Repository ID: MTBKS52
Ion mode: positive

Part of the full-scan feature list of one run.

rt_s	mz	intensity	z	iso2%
1066	696.665	3.4e1	-	-
1066	683.624	2.0e1	-	-
1067	576.550	6.8e1	-	-
1067	676.673	6.6e1	-	-
1067	593.578	6.1e1	-	-
1067	540.555	5.7e1	-	-
1067	624.645	5.5e1	-	-
1067	549.511	5.3e1	-	-
1067	591.557	4.9e1	-	-
1067	553.546	4.6e1	-	-
1067	661.646	4.0e1	-	-
1067	520.484	3.3e1	-	-
1067	542.574	2.4e1	-	-
1067	503.436	2.1e1	-	-
1067	675.643	3.0e1	-	-
1067	517.452	2.2e1	-	-
1067	453.417	1.4e1	-	-
1069	609.662	2.4e1	-	-
1069	103.508	5.3e1	-	-
1070	566.735	2.9e1	-	-
1070	158.006	4.0e1	-	-
1071	391.797	3.4e1	-	-
1071	239.898	6.3e1	-	-
1071	139.468	1.7e1	-	-
1072	169.981	5.1e1	-	-
1072	396.751	3.4e1	-	-
1072	458.744	2.8e1	-	-
1072	130.010	1.7e1	-	-
1073	171.997	4.3e1	-	-
1073	353.840	3.7e1	-	-
1073	174.961	4.2e1	-	-
1074	212.882	2.1e1	-	-
1074	172.962	6.7e1	-	-
1074	359.827	2.2e1	-	-
1074	217.867	1.8e1	-	-
1075	112.959	4.8e1	-	-
1075	109.022	1.8e1	-	-
1075	163.999	1.8e1	-	-
1075	321.891	1.4e1	-	-
1075	137.991	2.4e1	-	-
